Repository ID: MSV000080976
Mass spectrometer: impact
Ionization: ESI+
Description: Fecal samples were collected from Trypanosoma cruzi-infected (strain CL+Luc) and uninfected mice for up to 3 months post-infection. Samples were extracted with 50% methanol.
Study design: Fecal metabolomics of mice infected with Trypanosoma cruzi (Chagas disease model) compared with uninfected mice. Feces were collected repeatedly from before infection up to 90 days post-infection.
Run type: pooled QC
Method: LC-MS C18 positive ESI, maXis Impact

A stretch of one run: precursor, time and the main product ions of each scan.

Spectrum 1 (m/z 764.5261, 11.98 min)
strong (>30%): 764.525
medium (5-30%): 409.268 438.288 467.311 496.329 744.844 745.178
weak (<5%): 351.226 380.247 389.250 438.789 447.291 496.832 505.335 525.352 554.372 563.376 583.393 621.418 679.458 737.501 745.517

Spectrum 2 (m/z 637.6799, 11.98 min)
strong (>30%): 637.680
medium (5-30%): 226.954
weak (<5%): 90.982 158.965 391.232 409.266 438.288 438.786 449.271 467.309 496.327 518.340 525.341 525.848 526.344 554.365 583.394 583.904 621.417 623.402 634.168 634.426

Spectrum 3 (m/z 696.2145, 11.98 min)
strong (>30%): 696.216
medium (5-30%): 692.968
weak (<5%): 87.051 117.095 226.955 410.256 417.267 424.276 439.280 447.296 468.305 496.332 504.323 505.333 525.357 533.347 554.374 554.877 555.367 692.462 692.716 693.210

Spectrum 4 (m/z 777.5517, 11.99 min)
strong (>30%): 117.096 233.176 373.240 389.249 402.259 409.268 431.281 433.277 438.288 447.291 460.302 467.308 467.811 489.323 496.329 518.346 525.349 576.383 621.416 679.464 723.482 737.503

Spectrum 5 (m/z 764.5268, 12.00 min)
strong (>30%): 764.526
medium (5-30%): 409.269 438.288 467.308 496.329
weak (<5%): 117.096 380.247 389.252 409.770 447.295 467.811 496.829 505.335 525.351 525.850 554.370 563.374 621.417 679.457 737.500 744.845 745.180

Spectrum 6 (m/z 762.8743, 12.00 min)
strong (>30%): 117.095 175.137 380.246 389.253 409.268 438.287 447.294 467.309 467.813 496.332 505.337 525.350 525.853 554.372 563.378 583.393 621.417 679.459 737.500 759.520 759.854 760.187

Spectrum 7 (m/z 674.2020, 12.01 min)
strong (>30%): 670.700 670.951 674.203
medium (5-30%): 659.690 659.946 670.449 671.201 671.451
weak (<5%): 133.091 175.137 380.245 409.267 419.262 438.293 446.287 453.293 463.294 511.340 554.378 659.439 660.193 671.702

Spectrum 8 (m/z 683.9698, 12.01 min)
strong (>30%): 680.465 680.718 680.963 681.214 681.457 681.706 681.955 682.208
medium (5-30%): 117.096 424.268 439.279 446.287 461.291 467.311 496.328 504.325 533.346 562.371 563.367 569.375 663.452 682.460

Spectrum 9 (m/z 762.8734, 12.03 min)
strong (>30%): 117.095 175.135 380.246 389.250 409.266 438.288 438.791 447.292 467.307 467.811 496.330 496.832 505.335 525.351 525.852 554.370 563.376 583.393 621.416 679.459 737.499 759.849

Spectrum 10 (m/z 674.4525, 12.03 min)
strong (>30%): 674.454
medium (5-30%): 453.298 659.438 659.698 670.694 670.950 671.201 671.451
weak (<5%): 395.252 409.270 417.265 424.270 439.273 446.288 468.312 475.305 496.328 504.326 511.333 518.343 660.186 671.695

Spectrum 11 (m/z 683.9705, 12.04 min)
strong (>30%): 496.327 680.467 680.716 680.965 681.219 681.460 681.708 681.961 682.203
medium (5-30%): 117.095 233.176 380.246 388.245 389.246 403.250 409.266 453.293 467.306 475.309 518.353 679.458 682.453

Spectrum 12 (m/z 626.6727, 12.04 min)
strong (>30%): 626.672
medium (5-30%): 226.955
weak (<5%): 158.967 216.925 359.222 388.241 389.248 402.253 409.261 431.282 438.284 446.285 467.811 496.329 504.319 505.326 525.359 563.371 583.392 605.401 623.171 623.949

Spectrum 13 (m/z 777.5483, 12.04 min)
strong (>30%): 117.096 157.126 175.135 373.239 380.245 389.248 402.254 409.270 431.281 433.276 438.290 447.295 460.302 467.312 496.332 518.342 518.843 525.354 554.373 563.373 723.480 737.500

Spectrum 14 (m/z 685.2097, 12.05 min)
strong (>30%): 685.210
medium (5-30%): 681.706
weak (<5%): 380.250 389.251 409.266 431.276 438.286 446.281 447.285 467.306 475.307 496.329 504.327 525.349 554.369 621.414 670.949 679.452 681.442 681.952 682.210 682.452

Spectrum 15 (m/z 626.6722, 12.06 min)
strong (>30%): 626.672
medium (5-30%): 158.967
weak (<5%): 90.980 216.924 226.954 351.229 389.251 438.289 446.786 447.305 467.312 475.812 504.333 505.334 525.855 533.351 554.357 562.364 583.896 620.419 623.161 623.421

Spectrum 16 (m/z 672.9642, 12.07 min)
strong (>30%): 669.429 669.933 670.445 670.701 670.948 671.200
medium (5-30%): 419.256 438.288 446.282 447.290 467.307 475.311 482.316 482.816 496.329 518.343 525.344 540.352 547.375 612.926 659.699 671.448

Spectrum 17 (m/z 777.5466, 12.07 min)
strong (>30%): 87.049 117.095 389.252 402.262 431.279 433.275 438.287 447.293 460.300 467.309 489.323 496.331 496.833 505.338 518.341 518.851 547.366 554.372 563.377 621.410 679.457 737.500

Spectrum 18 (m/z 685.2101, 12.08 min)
strong (>30%): 685.209
medium (5-30%): 681.711
weak (<5%): 133.089 380.244 402.261 424.272 438.289 447.296 461.295 467.305 482.313 496.332 504.322 525.348 548.859 555.369 583.390 598.399 606.397 650.420 679.451 681.960

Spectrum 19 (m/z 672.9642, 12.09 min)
strong (>30%): 669.431 669.930 670.444 670.699 670.952 671.201
medium (5-30%): 417.264 438.291 439.286 460.296 467.310 483.308 496.329 512.330 525.347 525.852 540.353 541.340 563.369 605.399 621.424 671.450

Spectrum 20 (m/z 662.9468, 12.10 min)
strong (>30%): 659.443 659.692 659.942 662.944
medium (5-30%): 226.954 453.295 496.832 525.345 648.440 648.688 648.937 660.194 660.448
weak (<5%): 117.096 233.179 403.250 431.283 496.333 511.336 519.334 554.874 659.377

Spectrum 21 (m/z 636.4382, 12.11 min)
strong (>30%): 158.969 226.953
medium (5-30%): 389.245 402.259 409.277 409.775 429.280 438.290 438.787 439.270 447.288 467.312 467.813 496.334 525.343 526.340 533.352 554.877 583.393 612.405 621.417 633.412

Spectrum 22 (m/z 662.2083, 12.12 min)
strong (>30%): 659.440 659.693 659.943 660.195
medium (5-30%): 158.967 226.955 380.248 409.268 424.272 431.274 453.294 453.796 467.306 496.333 525.347 576.388 620.407 635.419 648.689 648.940 660.445 660.690

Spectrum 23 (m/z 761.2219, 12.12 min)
strong (>30%): 117.095 175.136 380.248 389.251 409.268 438.287 438.790 447.292 467.308 467.812 496.329 496.831 505.333 525.351 525.852 554.369 554.872 563.375 583.393 621.417 679.459 737.498

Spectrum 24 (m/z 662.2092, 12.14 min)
strong (>30%): 659.445 659.694 659.946 660.198
medium (5-30%): 158.968 226.956 380.250 409.275 424.276 431.272 438.289 460.305 467.309 475.306 482.311 489.322 504.323 511.336 554.376 659.202 660.451 660.700

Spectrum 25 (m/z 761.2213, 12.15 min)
strong (>30%): 117.096 186.127 380.249 389.253 409.268 409.769 438.289 438.791 447.293 467.311 467.813 496.332 496.834 505.335 525.351 525.854 554.373 563.376 583.395 621.421 679.458 737.503

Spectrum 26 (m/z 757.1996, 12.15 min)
strong (>30%): 117.095 175.137 351.225 380.247 389.253 409.270 438.289 447.294 467.311 467.811 496.331 505.336 525.354 525.855 554.374 563.377 583.392 621.419 679.458 737.501 754.756 755.008

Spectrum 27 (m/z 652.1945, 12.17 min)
strong (>30%): 648.688 648.939 649.190 652.195
medium (5-30%): 226.958 438.788 447.294 467.313 496.330 497.324 511.336 554.375 637.683 637.935 648.438 649.442 649.689 649.933
weak (<5%): 133.089 511.837 525.354 648.768

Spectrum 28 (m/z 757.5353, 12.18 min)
strong (>30%): 117.096 175.137 186.128 233.177 380.250 389.253 409.270 438.291 447.295 467.311 467.813 496.334 496.834 505.337 525.352 554.374 563.376 583.396 621.419 679.462 737.505 754.757

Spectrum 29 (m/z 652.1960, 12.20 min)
strong (>30%): 648.693 648.937 652.194
medium (5-30%): 409.268 438.292 447.288 467.310 511.333 525.855 637.698 648.433 649.191 649.438 649.693
weak (<5%): 89.065 117.095 381.244 453.302 497.833 526.337 637.421 637.931

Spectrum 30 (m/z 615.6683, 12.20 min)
strong (>30%): 615.668
medium (5-30%): 395.252 540.351 612.420 613.338
weak (<5%): 87.050 158.972 176.069 226.952 361.225 384.805 419.259 452.798 453.797 463.297 487.328 525.352 525.860 554.377 598.412 611.899 612.920
